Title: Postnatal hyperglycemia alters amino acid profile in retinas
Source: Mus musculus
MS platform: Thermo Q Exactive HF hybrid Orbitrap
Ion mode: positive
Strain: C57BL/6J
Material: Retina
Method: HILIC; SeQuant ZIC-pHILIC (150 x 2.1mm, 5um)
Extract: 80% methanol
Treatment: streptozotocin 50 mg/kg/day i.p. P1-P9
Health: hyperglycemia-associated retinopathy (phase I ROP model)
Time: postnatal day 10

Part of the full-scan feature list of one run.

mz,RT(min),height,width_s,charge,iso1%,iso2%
292.0725,2.94,4.2e4,6,-,-,-
437.3484,2.97,4.1e5,10,1,24,-
216.1956,2.97,3.3e5,14,1,15,-
252.0661,2.97,3.0e5,10,-,-,-
204.1051,2.97,3.0e5,10,-,-,-
358.9797,2.97,2.7e5,33,-,-,-
360.9776,2.97,1.6e5,25,-,-,-
225.2566,2.97,1.6e5,16,-,-,-
123.0807,2.97,1.3e5,31,-,-,-
247.1107,2.97,1.3e5,10,-,-,-
268.2115,2.97,1.2e5,11,-,-,-
260.1853,2.97,1.2e5,11,-,-,-
204.0688,2.97,8.6e4,10,-,-,-
199.1327,2.97,8.2e4,17,-,-,-
279.0931,2.97,5.8e4,17,-,-,-
204.1380,2.97,5.6e4,17,-,-,-
342.2483,2.97,5.3e4,10,-,-,-
121.1014,2.97,4.5e4,31,-,-,-
214.1569,2.99,3.7e5,10,-,-,-
130.0322,2.99,3.2e5,17,-,-,-
222.1123,2.99,2.8e5,12,-,-,-
172.1463,2.99,2.0e5,12,-,-,-
196.1444,2.99,1.9e5,11,-,-,-
224.0195,2.99,1.6e5,12,-,-,-
258.1486,2.99,1.6e5,20,-,-,-
395.3378,2.99,1.5e5,10,-,-,-
188.1643,2.99,9.5e4,11,-,-,-
195.1379,2.99,8.6e4,24,-,-,-
325.2224,2.99,7.9e4,14,-,-,-
129.0911,2.99,7.7e4,10,-,-,-
234.1487,2.99,7.2e4,14,-,-,-
139.1118,2.99,6.6e4,32,-,-,-
177.1272,2.99,6.3e4,20,-,-,-
137.0961,2.99,6.2e4,18,-,-,-
227.1641,2.99,5.2e4,20,-,-,-
257.2219,2.99,4.6e4,12,-,-,-
388.2688,2.99,4.3e4,19,-,-,-
360.9909,2.99,4.0e4,21,-,-,-
425.3120,3.01,2.6e5,10,1,29,-
279.1336,3.01,2.3e5,12,1,16,-
253.9791,3.01,2.2e5,33,-,-,-
89.0715,3.01,1.5e5,12,-,-,-
166.1227,3.01,1.4e5,10,-,-,-
220.1443,3.01,1.3e5,14,-,-,-
192.1016,3.01,1.0e5,14,-,-,-
383.3014,3.01,9.5e4,10,-,-,-
372.3105,3.01,9.3e4,16,-,-,-
211.1328,3.01,9.2e4,32,-,-,-
147.0949,3.01,9.0e4,10,-,-,-
360.0602,3.01,8.3e4,11,-,-,-
370.2948,3.01,8.0e4,12,-,-,-
132.0114,3.01,7.1e4,11,-,-,-
131.0815,3.01,6.7e4,11,-,-,-
323.0548,3.01,6.7e4,15,-,-,-
186.1489,3.01,6.5e4,17,-,-,-
206.1173,3.01,6.5e4,11,-,-,-
274.0479,3.01,5.7e4,7,-,-,-
564.3594,3.01,5.2e4,8,-,-,-
494.3240,3.01,5.2e4,14,-,-,-
454.2927,3.01,5.0e4,11,-,-,-
259.9818,3.01,4.2e4,21,-,-,-
241.1432,3.01,4.1e4,18,-,-,-
267.1807,3.03,1.2e5,20,-,-,-
158.0747,3.03,8.4e4,9,-,-,-
237.1693,3.03,8.1e4,11,-,-,-
145.1335,3.03,7.9e4,8,-,-,-
200.0850,3.03,7.8e4,9,-,-,-
241.1908,3.03,4.8e4,14,-,-,-
213.2141,3.05,3.9e5,8,-,-,-
183.1015,3.05,3.8e5,12,-,-,-
171.1893,3.05,3.4e5,12,-,-,-
171.1077,3.05,2.9e5,5,-,-,-
220.1330,3.05,2.8e5,12,-,-,-
155.1066,3.05,1.9e5,12,-,-,-
218.1385,3.05,1.8e5,11,-,-,-
97.0653,3.05,1.8e5,14,-,-,-
476.3065,3.05,1.6e5,11,-,-,-
237.1230,3.05,1.5e5,11,-,-,-
303.1733,3.05,1.4e5,9,-,-,-
520.3324,3.05,8.0e4,11,-,-,-
204.1233,3.05,7.1e4,20,-,-,-
257.1062,3.05,6.3e4,12,-,-,-
272.1489,3.05,5.9e4,11,-,-,-
248.1853,3.05,5.8e4,9,-,-,-
224.0914,3.05,5.5e4,14,-,-,-
199.1440,3.05,4.8e4,18,-,-,-
99.0810,3.05,4.5e4,12,-,-,-
207.1241,3.05,4.5e4,15,-,-,-
245.1426,3.05,4.4e4,8,-,-,-
295.0564,3.05,4.3e4,5,-,-,-
253.0461,3.05,4.2e4,8,-,-,-
429.1876,3.05,4.0e4,9,-,-,-
203.0847,3.05,4.0e4,8,-,-,-
233.1104,3.08,2.6e5,15,-,-,-
324.0831,3.08,2.5e5,14,-,-,-
286.1433,3.08,2.4e5,11,1,17,-
340.2326,3.08,2.3e5,9,1,17,-
281.0443,3.08,2.2e5,12,-,-,-
282.0726,3.08,1.9e5,14,-,-,-
432.2801,3.08,1.8e5,11,-,-,-
217.1181,3.08,1.3e5,10,-,-,-
228.1048,3.08,1.0e5,11,-,-,-
176.0703,3.08,7.7e4,8,-,-,-
294.6872,3.08,6.7e4,18,-,-,-
211.1229,3.08,6.2e4,12,-,-,-
368.2791,3.08,5.9e4,11,-,-,-
256.7060,3.08,5.6e4,20,-,-,-
217.1543,3.08,5.4e4,11,-,-,-
198.1851,3.08,5.3e4,17,-,-,-
123.1171,3.08,4.6e4,16,-,-,-
266.1723,3.08,4.5e4,5,-,-,-
262.2010,3.08,4.4e4,14,-,-,-
115.0869,3.08,4.1e4,8,-,-,-
86.0971,3.08,3.9e4,45,-,-,-
226.1799,3.10,4.0e5,10,1,12,-
344.2792,3.10,2.3e5,14,1,21,-
323.2061,3.10,1.2e5,11,-,-,-
115.0758,3.10,1.1e5,20,-,-,-
207.1128,3.10,7.0e4,11,-,-,-
122.0967,3.10,6.6e4,11,-,-,-
325.1213,3.10,6.2e4,8,-,-,-
231.1159,3.10,4.9e4,11,-,-,-
347.2213,3.10,4.7e4,11,-,-,-
371.2283,3.10,4.2e4,12,-,-,-
388.2538,3.12,2.4e5,11,1,15,-
182.0811,3.12,1.1e5,13,-,-,-
227.1276,3.12,8.5e4,18,-,-,-
117.0913,3.12,7.2e4,9,-,-,-
227.1386,3.12,6.6e4,12,-,-,-
279.1699,3.12,5.9e4,10,-,-,-
126.0916,3.12,5.5e4,19,-,-,-
186.0947,3.12,5.5e4,7,-,-,-
142.1228,3.12,5.3e4,11,-,-,-
154.0975,3.12,5.3e4,9,-,-,-
182.1175,3.12,4.4e4,23,-,-,-
229.1182,3.12,4.1e4,9,-,-,-
412.3054,3.12,3.9e4,9,-,-,-
210.1700,3.14,4.6e5,10,1,9,17
164.0739,3.14,1.9e5,10,-,-,-
179.0637,3.14,1.9e5,13,-,-,-
533.3256,3.14,1.7e5,12,1,26,-
224.1279,3.14,1.4e5,10,-,-,-
402.2055,3.14,1.4e5,12,-,-,-
136.0870,3.14,1.1e5,9,-,-,-
209.1172,3.14,1.1e5,12,-,-,-
211.1440,3.14,8.3e4,16,-,-,-
371.2538,3.14,8.1e4,12,-,-,-
256.2016,3.14,6.2e4,10,-,-,-
224.0737,3.14,5.2e4,10,-,-,-
276.1803,3.14,4.9e4,9,-,-,-
308.1523,3.14,4.6e4,9,-,-,-
229.1432,3.14,4.0e4,10,-,-,-
131.1180,3.17,1.5e5,9,-,-,-
145.0431,3.17,1.1e5,9,-,-,-
134.0966,3.17,1.1e5,10,-,-,-
220.1541,3.17,6.6e4,13,-,-,-
288.1439,3.17,5.5e4,16,-,-,-
223.1540,3.17,5.4e4,9,-,-,-
187.0536,3.17,5.3e4,9,-,-,-
165.0312,3.17,4.9e4,8,-,-,-
114.0554,3.17,4.7e4,20,-,-,-
247.1537,3.17,4.5e4,6,-,-,-
218.1320,3.17,4.1e4,7,-,-,-
344.2277,3.19,4.0e5,9,1,12,-
248.1279,3.19,1.4e5,9,-,-,-
187.1077,3.19,1.4e5,9,-,-,-
184.1081,3.19,1.3e5,9,-,-,-
142.0976,3.19,1.3e5,9,-,-,-
306.1367,3.19,9.3e4,9,-,-,-
393.2246,3.19,8.8e4,9,-,-,-
353.2319,3.19,7.6e4,10,-,-,-
376.1291,3.19,7.5e4,12,-,-,-
203.1389,3.19,6.7e4,12,-,-,-
232.1541,3.19,6.7e4,16,-,-,-
327.2010,3.19,5.5e4,8,-,-,-
262.1647,3.22,4.6e5,9,1,9,-
172.1332,3.22,2.5e5,16,-,-,-
190.1437,3.22,2.3e5,10,-,-,-
151.1230,3.22,1.5e5,9,-,-,-
230.1748,3.22,1.5e5,9,-,-,-
158.1176,3.22,1.4e5,12,-,-,-
245.1858,3.22,1.0e5,10,-,-,-
386.2899,3.22,9.2e4,14,-,-,-
229.1005,3.22,8.7e4,9,-,-,-
284.1465,3.22,8.5e4,9,-,-,-
403.7054,3.22,6.3e4,15,-,-,-
328.2480,3.22,6.0e4,10,-,-,-
243.1450,3.22,5.6e4,6,-,-,-
169.1335,3.22,5.3e4,20,-,-,-
204.1164,3.22,5.1e4,6,-,-,-
388.3055,3.22,5.1e4,10,-,-,-
218.0956,3.22,4.5e4,6,-,-,-
292.2115,3.22,3.9e4,10,-,-,-
215.1390,3.25,4.3e5,8,-,-,-
316.2480,3.25,4.3e5,9,1,16,-
283.1749,3.25,2.5e5,6,-,-,-
107.0497,3.25,1.9e5,8,-,-,-
384.2743,3.25,1.2e5,9,-,-,-
111.1173,3.25,1.1e5,7,-,-,-
212.1392,3.25,1.0e5,7,-,-,-
219.1127,3.25,9.5e4,11,-,-,-
255.0253,3.25,8.7e4,9,-,-,-
215.1753,3.25,8.7e4,9,-,-,-
177.1121,3.25,8.5e4,9,-,-,-
188.0740,3.25,5.8e4,7,-,-,-
233.1382,3.25,5.4e4,6,-,-,-
230.1322,3.25,4.9e4,7,-,-,-
257.1493,3.25,4.9e4,20,-,-,-
444.2490,3.25,4.2e4,12,-,-,-
204.1019,3.25,4.1e4,7,-,-,-
102.0919,3.27,4.3e5,8,-,-,-
229.1545,3.27,3.7e5,8,-,-,-
196.0968,3.27,3.6e5,8,1,10,-
360.2741,3.27,3.5e5,8,1,19,-
180.0810,3.27,2.8e5,5,-,-,-
314.2322,3.27,2.4e5,8,-,-,-
167.1067,3.27,2.3e5,14,-,-,-
230.1497,3.27,2.2e5,7,-,-,-
153.0910,3.27,1.7e5,8,-,-,-
109.1017,3.27,1.7e5,9,-,-,-
185.1172,3.27,1.7e5,15,-,-,-
387.7193,3.27,1.6e5,8,2,58,-
233.0953,3.27,1.5e5,6,-,-,-
184.0605,3.27,1.4e5,7,-,-,-
216.0689,3.27,1.4e5,7,-,-,-
272.1602,3.27,1.4e5,7,-,-,-
170.1176,3.27,1.3e5,9,-,-,-
141.0911,3.27,1.3e5,9,-,-,-
282.1908,3.27,1.3e5,7,-,-,-
197.1172,3.27,1.1e5,11,-,-,-
204.0689,3.27,1.1e5,8,-,-,-
170.0812,3.27,9.8e4,7,-,-,-
209.1383,3.27,9.4e4,8,-,-,-
290.1595,3.27,9.2e4,9,-,-,-
225.9989,3.27,8.5e4,7,-,-,-
143.1069,3.27,8.4e4,9,-,-,-
276.1224,3.27,8.4e4,7,-,-,-
125.0964,3.27,8.4e4,11,-,-,-
360.1340,3.27,8.4e4,8,-,-,-
383.7341,3.27,8.3e4,19,2,45,-
213.1121,3.27,7.8e4,7,-,-,-
173.1285,3.27,7.7e4,6,-,-,-
173.1173,3.27,7.5e4,9,-,-,-
212.1278,3.27,7.2e4,9,-,-,-
215.1278,3.27,7.0e4,12,-,-,-
453.3436,3.27,6.9e4,9,-,-,-
549.3207,3.27,6.6e4,7,-,-,-
188.1392,3.27,6.5e4,6,-,-,-
246.1156,3.27,6.1e4,8,-,-,-
198.1124,3.27,5.7e4,16,-,-,-
183.1127,3.27,4.9e4,12,-,-,-
240.1592,3.27,4.9e4,22,-,-,-
212.0198,3.27,4.8e4,12,-,-,-
179.1278,3.27,4.7e4,7,-,-,-
213.1233,3.27,4.6e4,9,-,-,-
264.0224,3.27,4.4e4,7,-,-,-
213.1486,3.27,4.4e4,7,-,-,-
274.1104,3.27,4.3e4,12,-,-,-
181.0970,3.27,4.3e4,9,-,-,-
200.0739,3.27,4.3e4,8,-,-,-
226.1436,3.27,4.1e4,9,-,-,-
168.1019,3.27,4.1e4,22,-,-,-
127.1120,3.27,4.0e4,6,-,-,-
136.0758,3.27,4.0e4,11,-,-,-
111.0809,3.29,4.6e5,6,-,-,-
288.2166,3.29,3.7e5,6,-,-,-
285.1330,3.29,3.4e5,9,1,14,-
204.1229,3.29,3.1e5,8,-,-,-
358.2585,3.29,3.0e5,8,-,-,-
169.0860,3.29,3.0e5,6,-,-,-
120.0811,3.29,2.9e5,6,-,-,-
206.0844,3.29,2.6e5,6,-,-,-
171.1017,3.29,2.6e5,8,-,-,-
201.1597,3.29,2.6e5,8,-,-,-
244.1654,3.29,2.5e5,6,-,-,-
149.0234,3.29,2.2e5,6,-,-,-
262.1105,3.29,2.2e5,10,-,-,-
166.0863,3.29,2.0e5,8,-,-,-
216.1593,3.29,1.9e5,8,-,-,-
208.0460,3.29,1.8e5,6,-,-,-
275.1421,3.29,1.7e5,6,-,-,-
201.1121,3.29,1.6e5,6,-,-,-
159.0476,3.29,1.5e5,6,-,-,-
95.0862,3.29,1.5e5,11,-,-,-
220.0967,3.29,1.5e5,6,-,-,-
130.0865,3.29,1.5e5,12,-,-,-
231.1702,3.29,1.4e5,6,-,-,-
260.1390,3.29,1.3e5,6,-,-,-
286.2010,3.29,1.3e5,7,-,-,-
165.0758,3.29,1.2e5,7,-,-,-
198.1487,3.29,1.1e5,8,-,-,-
202.1548,3.29,1.1e5,7,-,-,-
342.2638,3.29,1.1e5,6,-,-,-
112.0762,3.29,1.1e5,11,-,-,-
188.1280,3.29,1.0e5,8,-,-,-
210.1123,3.29,9.6e4,6,-,-,-
300.2165,3.29,9.3e4,6,-,-,-
282.1369,3.29,8.9e4,6,-,-,-
154.0863,3.29,8.6e4,11,-,-,-
220.0637,3.29,8.5e4,6,-,-,-
285.1693,3.29,8.4e4,9,-,-,-
119.0641,3.29,8.2e4,11,-,-,-
216.1229,3.29,8.1e4,6,-,-,-
246.0793,3.29,8.0e4,6,-,-,-
326.9799,3.29,7.6e4,6,-,-,-
234.1124,3.29,7.5e4,9,-,-,-
248.0951,3.29,7.5e4,5,-,-,-
263.1386,3.29,7.5e4,5,-,-,-
166.0975,3.29,7.4e4,30,-,-,-
216.1341,3.29,7.3e4,12,-,-,-
236.1491,3.29,6.8e4,11,-,-,-
252.1228,3.29,6.5e4,8,-,-,-
144.1019,3.29,6.3e4,23,-,-,-
261.1207,3.29,6.3e4,14,-,-,-
288.0131,3.29,6.2e4,5,-,-,-
186.1124,3.29,6.1e4,49,-,-,-
219.1225,3.29,6.0e4,5,-,-,-
356.2429,3.29,6.0e4,6,-,-,-
241.1041,3.29,5.6e4,7,-,-,-
101.0603,3.29,4.9e4,8,-,-,-
184.0968,3.29,4.9e4,11,-,-,-
274.1832,3.29,4.8e4,7,-,-,-
107.0860,3.29,4.6e4,25,-,-,-
200.1281,3.29,4.6e4,23,-,-,-
85.0655,3.29,4.5e4,15,-,-,-
160.1332,3.29,4.3e4,18,-,-,-
271.1648,3.29,4.3e4,5,-,-,-
127.0868,3.29,4.1e4,9,-,-,-
139.0754,3.29,4.0e4,29,-,-,-
232.1905,3.29,3.9e4,6,-,-,-
307.1149,3.33,3.5e5,17,1,14,-
173.0744,3.33,3.4e5,13,-,-,-
330.2273,3.33,2.5e5,16,-,-,-
185.1284,3.33,2.0e5,14,-,-,-
98.0719,3.33,1.5e5,8,-,-,-
302.1597,3.33,9.6e4,11,-,-,-
101.0716,3.33,7.1e4,11,-,-,-
140.0819,3.33,5.5e4,9,-,-,-
84.0564,3.33,5.4e4,11,-,-,-
228.1229,3.33,5.4e4,21,-,-,-
239.0305,3.33,4.8e4,17,-,-,-
150.0550,3.33,4.4e4,11,-,-,-
132.1020,3.35,8.4e4,32,-,-,-
135.1017,3.38,7.6e4,16,-,-,-
276.1076,3.38,5.8e4,245,-,-,-
149.0743,3.38,4.0e4,21,-,-,-
212.1490,3.40,1.2e5,20,-,-,-
157.1699,3.40,1.1e5,35,-,-,-
221.1695,3.40,5.9e4,36,2,32,-
298.3466,3.40,4.2e4,41,-,-,-
174.1488,3.42,2.6e5,22,1,8,-
152.1281,3.42,1.2e5,15,-,-,-
165.0481,3.42,6.1e4,13,-,-,-
184.1443,3.47,7.5e4,16,-,-,-
215.0700,3.49,4.9e4,16,-,-,-
156.1019,3.51,4.3e5,18,1,5,-
142.0864,3.51,9.1e4,29,-,-,-
359.1499,3.51,7.2e4,36,1,25,-
267.1448,3.51,6.3e4,31,1,15,-
234.9175,3.51,6.0e4,60,-,-,-
296.1351,3.51,5.9e4,22,-,-,-
139.0179,3.51,5.8e4,63,-,-,-
168.1131,3.51,4.1e4,26,-,-,-
219.0796,3.53,2.2e5,39,1,8,-
103.0871,3.53,1.8e5,16,1,9,-
190.0531,3.53,1.3e5,31,-,-,-
195.0585,3.53,5.7e4,16,-,-,-
237.0948,3.53,4.4e4,46,-,-,-
162.0952,3.53,4.3e4,22,-,-,-
152.0164,3.57,9.6e4,12,-,-,-
236.0915,3.60,3.8e5,46,-,-,-
227.1752,3.60,3.6e5,24,1,11,-
222.0524,3.60,2.3e5,16,1,7,-
168.9459,3.60,1.1e5,53,-,-,-
218.0956,3.60,9.8e4,18,-,-,-
145.0318,3.60,7.9e4,34,-,-,-
176.0706,3.60,7.6e4,16,-,-,-
166.0654,3.62,2.2e5,29,-,-,-
154.0974,3.66,8.7e4,18,-,-,-
116.0532,3.66,5.9e4,42,-,-,-
224.1490,3.66,5.6e4,61,-,-,-
222.0792,3.69,5.9e4,49,-,-,-
256.0587,3.69,5.3e4,66,-,-,-
159.0586,3.71,4.5e4,19,-,-,-
162.0206,3.71,4.3e4,23,-,-,-
167.9936,3.73,2.8e5,12,1,6,6
146.0811,3.73,2.6e5,16,1,5,-
125.0712,3.73,1.7e5,246,-,-,-
176.0851,3.73,1.3e5,16,-,-,-
73.0768,3.73,7.8e4,5,-,-,-
144.9275,3.73,5.3e4,56,-,-,-
110.0717,3.73,4.8e4,78,-,-,-
170.0923,3.73,4.2e4,22,-,-,-
110.0605,3.80,5.0e4,27,-,-,-
221.1105,3.80,4.5e4,25,-,-,-
120.0559,3.84,1.5e5,14,-,-,-
151.0965,3.89,3.2e5,23,1,4,-
168.1230,3.91,1.4e5,25,-,-,-
151.0324,3.93,1.3e5,14,-,-,-
133.0972,3.93,8.2e4,25,-,-,-
